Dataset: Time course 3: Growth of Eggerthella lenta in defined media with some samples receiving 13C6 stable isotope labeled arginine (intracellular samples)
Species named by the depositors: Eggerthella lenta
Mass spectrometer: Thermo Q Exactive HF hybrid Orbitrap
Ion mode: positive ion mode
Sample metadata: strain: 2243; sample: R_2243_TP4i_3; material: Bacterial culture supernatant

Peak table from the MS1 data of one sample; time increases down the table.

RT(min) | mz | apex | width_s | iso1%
6.60 | 235.145 | 5.2e4 | 3 | -
6.60 | 198.195 | 5.1e4 | 10 | -
6.61 | 196.166 | 3.7e5 | 7 | -
6.61 | 70.065 | 3.1e5 | 8 | -
6.61 | 92.037 | 2.6e5 | 30 | -
6.61 | 60.045 | 2.5e5 | 9 | -
6.61 | 196.161 | 2.2e5 | 23 | -
6.61 | 111.092 | 1.4e5 | 7 | -
6.61 | 215.080 | 8.4e4 | 7 | -
6.61 | 60.058 | 5.3e4 | 21 | -
6.63 | 713.068 | 1.5e5 | 6 | 17
6.63 | 711.071 | 1.3e5 | 5 | -
6.63 | 226.204 | 6.7e4 | 3 | -
6.63 | 709.074 | 5.3e4 | 6 | -
6.64 | 77.039 | 6.5e5 | 6 | 8
6.64 | 360.202 | 1.7e5 | 3 | -
6.64 | 150.058 | 1.1e5 | 11 | -
6.64 | 130.050 | 1.1e5 | 13 | -
6.64 | 84.911 | 8.9e4 | 2 | -
6.64 | 717.062 | 7.2e4 | 5 | -
6.64 | 196.152 | 5.1e4 | 11 | -
6.64 | 208.182 | 4.6e4 | 8 | -
6.64 | 214.141 | 4.4e4 | 9 | -
6.65 | 214.126 | 5.5e4 | 5 | -
6.65 | 213.976 | 4.6e4 | 21 | -
6.66 | 88.095 | 1.2e5 | 47 | -
6.66 | 244.100 | 1.0e5 | 4 | -
6.66 | 166.107 | 4.2e4 | 9 | -
6.66 | 158.019 | 4.2e4 | 8 | -
6.67 | 196.180 | 1.5e5 | 14 | -
6.67 | 215.103 | 8.6e4 | 11 | -
6.68 | 210.112 | 1.1e5 | 3 | -
6.69 | 206.085 | 4.7e5 | 6 | 10
6.69 | 84.911 | 2.7e5 | 4 | -
6.69 | 197.168 | 7.8e4 | 13 | -
6.71 | 72.081 | 6.7e5 | 5 | -
6.71 | 90.055 | 3.7e5 | 5 | -
6.71 | 73.076 | 3.0e5 | 20 | -
6.71 | 105.045 | 1.6e5 | 5 | -
6.71 | 188.074 | 9.5e4 | 4 | -
6.71 | 184.933 | 7.2e4 | 6 | -
6.71 | 122.027 | 5.3e4 | 5 | -
6.72 | 77.039 | 6.9e5 | 4 | -
6.72 | 214.144 | 2.5e5 | 5 | -
6.72 | 214.120 | 1.0e5 | 8 | -
6.72 | 186.930 | 4.6e4 | 5 | -
6.72 | 196.910 | 4.5e4 | 6 | -
6.72 | 214.040 | 4.2e4 | 5 | -
6.73 | 145.109 | 2.0e5 | 3 | -
6.73 | 214.150 | 1.9e5 | 7 | -
6.73 | 316.176 | 1.4e5 | 3 | -
6.73 | 215.105 | 1.0e5 | 15 | -
6.73 | 198.196 | 5.3e4 | 9 | -
6.73 | 214.205 | 4.2e4 | 20 | -
6.74 | 95.049 | 2.0e5 | 36 | -
6.74 | 214.053 | 6.5e4 | 5 | -
6.74 | 214.129 | 6.1e4 | 5 | -
6.75 | 198.177 | 2.1e5 | 8 | -
6.75 | 258.145 | 1.2e5 | 3 | -
6.75 | 131.930 | 7.8e4 | 3 | -
6.75 | 260.151 | 7.6e4 | 52 | -
6.75 | 214.057 | 6.6e4 | 13 | -
6.75 | 140.996 | 5.7e4 | 10 | -
6.75 | 103.956 | 4.2e4 | 13 | -
6.77 | 241.228 | 4.6e4 | 4 | -
6.78 | 60.045 | 2.1e5 | 31 | -
6.78 | 159.092 | 1.3e5 | 4 | -
6.78 | 254.161 | 9.9e4 | 3 | -
6.78 | 93.074 | 7.7e4 | 11 | -
6.78 | 130.065 | 7.4e4 | 7 | -
6.78 | 214.123 | 7.2e4 | 7 | -
6.78 | 132.081 | 6.4e4 | 3 | -
6.79 | 112.896 | 3.6e5 | 3 | -
6.79 | 265.112 | 3.5e5 | 4 | -
6.79 | 90.055 | 3.5e5 | 20 | -
6.79 | 146.060 | 1.4e5 | 4 | -
6.79 | 114.893 | 1.2e5 | 3 | -
6.79 | 144.081 | 8.7e4 | 4 | -
6.79 | 206.095 | 8.1e4 | 2 | -
6.79 | 89.107 | 6.8e4 | 5 | -
6.79 | 171.113 | 5.1e4 | 6 | -
6.79 | 266.152 | 5.0e4 | 6 | -
6.79 | 122.071 | 4.1e4 | 2 | -
6.80 | 281.009 | 5.7e5 | 2 | 10
6.80 | 214.060 | 1.1e5 | 4 | -
6.80 | 93.070 | 8.7e4 | 3 | -
6.80 | 364.971 | 8.1e4 | 2 | -
6.81 | 77.039 | 6.5e5 | 16 | -
6.81 | 131.049 | 5.7e5 | 4 | 8
6.81 | 325.960 | 5.0e5 | 3 | -
6.81 | 149.060 | 4.5e5 | 4 | -
6.81 | 409.921 | 4.3e5 | 3 | -
6.81 | 107.049 | 4.2e5 | 3 | -
6.81 | 167.084 | 3.5e5 | 3 | -
6.81 | 214.147 | 2.8e5 | 9 | 13
6.81 | 91.054 | 2.3e5 | 4 | -
6.81 | 445.033 | 2.3e5 | 3 | -
6.81 | 101.107 | 2.0e5 | 39 | -
6.81 | 493.883 | 1.5e5 | 3 | -
6.81 | 327.958 | 1.1e5 | 3 | -
6.81 | 411.919 | 1.1e5 | 3 | -
6.81 | 283.111 | 9.8e4 | 3 | -
6.81 | 379.169 | 7.5e4 | 3 | -
6.81 | 577.843 | 6.2e4 | 3 | -
6.81 | 165.487 | 5.4e4 | 4 | -
6.81 | 79.054 | 5.3e4 | 3 | -
6.81 | 159.027 | 4.3e4 | 5 | -
6.81 | 102.047 | 4.2e4 | 3 | -
6.83 | 214.071 | 3.0e5 | 4 | -
6.83 | 380.218 | 1.7e5 | 3 | 24
6.83 | 203.223 | 1.6e5 | 9 | -
6.83 | 544.730 | 1.3e5 | 7 | -
6.83 | 628.692 | 7.7e4 | 6 | -
6.84 | 458.770 | 2.8e5 | 9 | -
6.84 | 374.809 | 2.6e5 | 8 | -
6.84 | 247.058 | 1.6e5 | 4 | -
6.84 | 79.990 | 1.3e5 | 6 | -
6.84 | 201.089 | 1.2e5 | 6 | -
6.84 | 63.010 | 8.2e4 | 7 | -
6.84 | 156.042 | 7.3e4 | 7 | -
6.84 | 214.119 | 6.9e4 | 2 | -
6.84 | 74.109 | 6.0e4 | 3 | -
6.84 | 294.844 | 6.0e4 | 9 | -
6.84 | 794.615 | 5.2e4 | 6 | -
6.84 | 63.011 | 5.1e4 | 7 | -
6.85 | 234.126 | 6.5e5 | 7 | 15
6.85 | 460.769 | 1.3e5 | 9 | -
6.85 | 376.807 | 9.5e4 | 8 | -
6.85 | 126.921 | 8.0e4 | 5 | -
6.85 | 712.652 | 4.4e4 | 5 | -
6.85 | 210.883 | 4.4e4 | 3 | -
6.86 | 236.141 | 1.7e5 | 7 | -
6.87 | 710.654 | 8.3e4 | 6 | -
6.87 | 255.046 | 6.9e4 | 6 | -
6.88 | 196.180 | 1.1e5 | 7 | -
6.88 | 878.575 | 4.2e4 | 4 | -
6.89 | 542.732 | 2.2e5 | 7 | -
6.89 | 626.693 | 1.3e5 | 7 | -
6.89 | 117.139 | 1.0e5 | 38 | -
6.89 | 197.168 | 6.2e4 | 19 | -
6.89 | 126.103 | 5.3e4 | 9 | -
6.90 | 198.177 | 1.6e5 | 7 | -
6.90 | 74.085 | 7.7e4 | 17 | -
6.91 | 231.130 | 5.4e4 | 4 | -
6.94 | 345.184 | 6.2e5 | 4 | 18
6.94 | 72.081 | 6.1e5 | 9 | -
6.94 | 291.975 | 2.8e5 | 3 | -
6.94 | 131.674 | 1.3e5 | 4 | -
6.94 | 114.893 | 1.0e5 | 11 | -
6.94 | 214.064 | 8.5e4 | 16 | -
6.94 | 627.820 | 7.6e4 | 3 | -
6.94 | 228.196 | 6.2e4 | 20 | -
6.94 | 409.921 | 5.7e4 | 4 | -
6.94 | 233.122 | 5.4e4 | 29 | -
6.94 | 78.042 | 4.5e4 | 7 | -
6.94 | 156.102 | 4.4e4 | 4 | -
6.94 | 115.087 | 6.7e5 | 18 | -
6.94 | 112.896 | 3.7e5 | 11 | -
6.94 | 132.529 | 1.9e5 | 3 | -
6.94 | 131.677 | 1.7e5 | 4 | -
6.94 | 214.150 | 1.7e5 | 5 | -
6.94 | 280.818 | 1.6e5 | 7 | -
6.94 | 105.045 | 1.3e5 | 44 | -
6.94 | 375.936 | 1.1e5 | 2 | -
6.94 | 75.032 | 9.9e4 | 3 | -
6.94 | 439.033 | 8.7e4 | 4 | -
6.94 | 69.070 | 8.3e4 | 4 | -
6.94 | 173.128 | 8.1e4 | 3 | -
6.94 | 448.741 | 7.7e4 | 4 | -
6.94 | 543.859 | 7.2e4 | 2 | -
6.94 | 459.898 | 7.2e4 | 4 | -
6.94 | 128.107 | 5.2e4 | 7 | -
6.94 | 643.290 | 4.9e4 | 5 | -
6.94 | 73.029 | 4.7e4 | 4 | -
6.95 | 88.076 | 5.2e5 | 4 | -
6.95 | 120.103 | 2.7e5 | 35 | -
6.95 | 232.027 | 1.0e5 | 4 | -
6.95 | 215.104 | 8.1e4 | 13 | -
6.95 | 282.816 | 7.6e4 | 6 | -
6.95 | 128.082 | 5.3e4 | 8 | -
6.96 | 437.906 | 5.3e4 | 8 | -
6.98 | 70.065 | 4.8e5 | 22 | -
6.98 | 176.092 | 1.0e5 | 3 | -
6.98 | 150.113 | 7.0e4 | 24 | -
6.98 | 159.121 | 4.2e4 | 13 | -
7.00 | 196.179 | 1.1e5 | 8 | -
7.02 | 214.029 | 1.8e5 | 7 | -
7.02 | 198.177 | 1.7e5 | 4 | -
7.02 | 214.122 | 8.2e4 | 2 | -
7.02 | 196.154 | 5.8e4 | 7 | -
7.02 | 210.197 | 4.6e4 | 16 | -
7.02 | 353.944 | 4.3e4 | 8 | -
7.03 | 85.076 | 2.1e5 | 40 | -
7.03 | 126.103 | 7.3e4 | 8 | -
7.03 | 139.915 | 7.1e4 | 13 | -
7.03 | 260.151 | 6.0e4 | 25 | -
7.04 | 196.183 | 4.8e4 | 6 | -
7.04 | 127.087 | 4.8e4 | 20 | -
7.04 | 182.165 | 4.5e4 | 4 | -
7.05 | 196.180 | 1.2e5 | 11 | -
7.05 | 352.816 | 7.2e4 | 6 | -
7.05 | 268.855 | 7.1e4 | 6 | -
7.05 | 197.168 | 6.0e4 | 11 | -
7.05 | 98.071 | 5.8e4 | 22 | -
7.05 | 198.196 | 4.5e4 | 3 | -
7.06 | 77.039 | 5.2e5 | 8 | -
7.06 | 214.071 | 2.3e5 | 4 | -
7.06 | 214.112 | 1.7e5 | 11 | -
7.06 | 119.086 | 4.9e4 | 8 | -
7.06 | 214.127 | 4.5e4 | 7 | -
7.07 | 60.056 | 7.7e4 | 8 | -
7.07 | 174.896 | 5.6e4 | 7 | -
7.07 | 196.220 | 4.5e4 | 14 | -
7.08 | 90.055 | 2.8e5 | 7 | -
7.08 | 214.148 | 2.5e5 | 17 | -
7.08 | 198.177 | 1.5e5 | 7 | -
7.08 | 196.156 | 5.4e4 | 6 | -
7.09 | 72.081 | 6.8e5 | 9 | 5
7.09 | 73.076 | 1.7e5 | 9 | -
7.09 | 75.094 | 8.2e4 | 45 | -
7.09 | 214.057 | 6.8e4 | 5 | -
7.09 | 152.048 | 5.7e4 | 20 | -
7.09 | 214.132 | 5.4e4 | 8 | -
7.10 | 229.155 | 5.5e4 | 5 | -
7.10 | 182.082 | 4.9e4 | 5 | -
7.11 | 130.086 | 6.0e5 | 6 | 5
7.11 | 207.142 | 2.6e5 | 4 | -
7.11 | 86.099 | 1.1e5 | 5 | -
7.11 | 204.123 | 1.1e5 | 5 | -
7.11 | 273.054 | 8.9e4 | 5 | -
7.11 | 237.087 | 8.6e4 | 2 | -
7.11 | 448.210 | 8.0e4 | 3 | -
7.11 | 317.116 | 5.3e4 | 3 | -
7.11 | 259.954 | 5.2e4 | 4 | -
7.11 | 362.114 | 4.3e4 | 3 | -
7.11 | 221.999 | 4.2e4 | 4 | -
7.12 | 232.027 | 4.0e5 | 5 | -
7.12 | 269.983 | 2.2e5 | 5 | -
7.12 | 133.099 | 1.9e5 | 4 | -
7.12 | 196.162 | 1.3e5 | 38 | -
7.12 | 87.093 | 7.4e4 | 4 | -
7.12 | 156.042 | 6.4e4 | 3 | -
7.12 | 363.121 | 5.8e4 | 2 | -
7.12 | 192.040 | 5.7e4 | 6 | -
7.13 | 84.081 | 1.5e5 | 62 | -
7.13 | 345.185 | 1.2e5 | 4 | -
7.13 | 175.119 | 8.7e4 | 5 | -
7.13 | 213.207 | 7.0e4 | 5 | -
7.13 | 132.529 | 6.2e4 | 3 | -
7.13 | 214.119 | 5.7e4 | 18 | -
7.13 | 446.136 | 4.2e4 | 3 | -
7.14 | 69.070 | 6.0e5 | 5 | -
7.14 | 214.034 | 2.4e5 | 11 | -
7.14 | 254.008 | 9.6e4 | 7 | -
7.15 | 137.069 | 3.2e5 | 3 | -
7.15 | 97.076 | 3.1e5 | 3 | -
7.15 | 215.011 | 1.8e5 | 2 | -
7.15 | 214.972 | 1.4e5 | 4 | -
7.15 | 221.093 | 1.3e5 | 3 | -
7.15 | 196.181 | 1.2e5 | 4 | -
7.15 | 116.084 | 9.0e4 | 4 | -
7.15 | 131.676 | 4.6e4 | 4 | -
7.15 | 139.050 | 4.2e4 | 15 | -
7.15 | 196.120 | 4.2e4 | 11 | -
7.16 | 77.039 | 4.9e5 | 10 | -
7.16 | 88.076 | 1.8e5 | 11 | -
7.16 | 77.037 | 6.6e4 | 10 | -
7.16 | 119.086 | 4.7e4 | 17 | -
7.17 | 214.145 | 2.3e5 | 5 | -
7.17 | 214.054 | 6.9e4 | 3 | -
7.17 | 197.168 | 5.4e4 | 15 | -
7.17 | 192.069 | 4.2e4 | 3 | -
7.19 | 62.060 | 2.7e5 | 4 | -
7.19 | 102.128 | 2.6e5 | 6 | -
7.19 | 214.032 | 2.5e5 | 8 | 13
7.19 | 116.107 | 1.1e5 | 28 | -
7.19 | 187.108 | 8.3e4 | 4 | -
7.19 | 170.160 | 6.7e4 | 3 | -
7.19 | 172.097 | 5.2e4 | 3 | -
7.19 | 223.988 | 4.4e4 | 20 | -
7.20 | 141.959 | 4.8e5 | 20 | -
7.20 | 90.055 | 2.1e5 | 12 | -
7.20 | 172.957 | 7.4e4 | 11 | -
7.20 | 125.071 | 7.2e4 | 42 | -
7.20 | 113.964 | 6.8e4 | 27 | -
7.20 | 89.107 | 6.8e4 | 21 | -
7.23 | 182.985 | 4.1e5 | 27 | -
7.23 | 214.067 | 1.8e5 | 6 | -
7.23 | 73.076 | 1.4e5 | 19 | -
7.23 | 138.103 | 8.1e4 | 3 | -
7.23 | 131.930 | 4.9e4 | 8 | -
7.24 | 257.161 | 5.7e4 | 3 | -
7.26 | 115.087 | 6.6e5 | 2 | -
7.27 | 144.982 | 5.2e5 | 37 | -
7.28 | 187.058 | 9.5e4 | 5 | -
7.30 | 198.177 | 1.7e5 | 30 | -
7.31 | 77.039 | 4.6e5 | 3 | 8
7.31 | 153.102 | 3.4e5 | 7 | 11
7.31 | 136.076 | 2.2e5 | 14 | 13
7.31 | 102.128 | 1.9e5 | 10 | -
7.31 | 214.035 | 1.8e5 | 4 | -
7.31 | 214.972 | 1.3e5 | 4 | -
7.31 | 213.213 | 1.2e5 | 4 | -
7.31 | 159.969 | 9.9e4 | 13 | -
7.32 | 214.147 | 2.1e5 | 10 | -
7.32 | 139.050 | 4.3e4 | 15 | -
7.33 | 261.936 | 4.7e4 | 4 | -
7.34 | 353.029 | 1.6e5 | 3 | -
7.34 | 245.005 | 1.2e5 | 5 | -
7.34 | 375.011 | 9.5e4 | 3 | -
7.34 | 175.119 | 9.4e4 | 3 | -
7.34 | 61.011 | 7.6e4 | 3 | -
7.34 | 196.178 | 6.9e4 | 4 | -
7.34 | 352.021 | 6.6e4 | 3 | -
7.34 | 377.011 | 4.5e4 | 3 | -
7.36 | 102.055 | 2.2e5 | 3 | -
7.36 | 194.022 | 1.6e5 | 4 | -
7.36 | 249.983 | 1.2e5 | 5 | -
7.36 | 196.180 | 8.3e4 | 12 | -
7.36 | 87.026 | 8.2e4 | 3 | -
7.36 | 248.975 | 5.9e4 | 5 | -
7.36 | 209.997 | 5.2e4 | 4 | -
7.36 | 299.233 | 4.8e4 | 3 | -
7.37 | 138.055 | 5.4e5 | 3 | 8
7.37 | 122.081 | 1.7e5 | 5 | -
7.37 | 88.076 | 1.6e5 | 10 | -
7.37 | 271.965 | 1.5e5 | 6 | -
7.37 | 239.954 | 6.0e4 | 4 | -
7.38 | 214.030 | 1.9e5 | 8 | -
7.38 | 158.095 | 8.7e4 | 3 | -
7.39 | 75.100 | 5.2e5 | 8 | -
7.39 | 70.065 | 2.8e5 | 6 | -
7.39 | 90.055 | 2.0e5 | 13 | -
7.43 | 95.049 | 1.7e5 | 11 | -
7.43 | 60.045 | 1.7e5 | 16 | -
7.43 | 105.070 | 1.2e5 | 42 | -
7.43 | 231.111 | 1.0e5 | 9 | -
7.43 | 197.168 | 4.9e4 | 22 | -
7.43 | 210.125 | 4.8e4 | 3 | -
7.43 | 74.085 | 4.5e4 | 4 | -
7.43 | 232.114 | 4.3e4 | 3 | -
7.44 | 231.103 | 6.4e4 | 36 | -
7.44 | 140.996 | 4.5e4 | 30 | -
7.44 | 195.122 | 4.4e4 | 19 | -
7.45 | 214.053 | 5.8e4 | 8 | -
7.45 | 103.956 | 4.9e4 | 15 | -
7.47 | 215.081 | 6.6e4 | 9 | -
7.48 | 77.039 | 4.8e5 | 12 | -
7.48 | 146.980 | 2.0e5 | 15 | -
7.48 | 72.081 | 5.6e5 | 10 | -
7.48 | 214.070 | 2.2e5 | 13 | -
7.48 | 122.064 | 1.4e5 | 3 | -
7.48 | 105.037 | 1.1e5 | 3 | -
7.48 | 64.016 | 8.5e4 | 12 | -
7.52 | 194.118 | 3.2e5 | 32 | -
7.52 | 141.066 | 4.5e4 | 5 | -
7.52 | 121.966 | 4.3e4 | 22 | -
7.53 | 124.087 | 1.4e5 | 15 | -
7.55 | 214.145 | 1.7e5 | 6 | -
7.56 | 100.112 | 2.0e5 | 65 | -
7.56 | 88.076 | 1.6e5 | 18 | -
7.56 | 214.067 | 1.4e5 | 8 | -
7.56 | 73.076 | 1.2e5 | 3 | -
7.56 | 184.985 | 7.9e4 | 13 | -
7.56 | 99.092 | 5.2e4 | 24 | -
7.56 | 209.946 | 4.9e4 | 12 | -
7.56 | 197.168 | 4.4e4 | 13 | -
7.58 | 214.150 | 1.7e5 | 2 | -
7.58 | 142.948 | 7.7e4 | 12 | -
7.58 | 107.967 | 6.4e4 | 9 | -
7.58 | 164.930 | 6.2e4 | 6 | -
7.58 | 304.894 | 5.8e4 | 14 | -
7.59 | 90.977 | 2.7e5 | 2 | -
7.60 | 216.923 | 4.6e4 | 6 | -
7.60 | 214.052 | 4.4e4 | 10 | -
7.61 | 154.095 | 1.7e5 | 4 | -
7.61 | 196.156 | 5.2e4 | 9 | -
7.62 | 132.113 | 7.4e5 | 4 | -
7.62 | 120.104 | 3.5e5 | 47 | -
7.62 | 114.066 | 1.6e5 | 48 | -
7.62 | 98.060 | 1.1e5 | 5 | -
7.62 | 214.028 | 1.0e5 | 5 | -
7.62 | 214.116 | 6.6e4 | 5 | -
7.63 | 231.091 | 1.6e5 | 4 | -
7.63 | 362.020 | 1.3e5 | 5 | -
7.63 | 294.033 | 5.6e4 | 5 | -
7.63 | 159.077 | 5.5e4 | 6 | -
7.63 | 430.008 | 5.3e4 | 4 | -
7.64 | 240.096 | 4.9e5 | 7 | 12
7.64 | 218.114 | 4.3e5 | 8 | 12
7.64 | 226.045 | 3.7e5 | 4 | 8
7.64 | 211.069 | 1.8e5 | 7 | -
7.64 | 165.055 | 1.5e5 | 4 | -
7.64 | 175.119 | 6.8e4 | 12 | -
7.64 | 230.085 | 5.1e4 | 7 | -
7.64 | 266.160 | 4.5e4 | 2 | -
7.65 | 362.927 | 4.4e5 | 6 | 10
7.65 | 430.914 | 3.1e5 | 6 | -
7.65 | 498.902 | 1.8e5 | 6 | -
7.65 | 218.152 | 1.6e5 | 7 | -
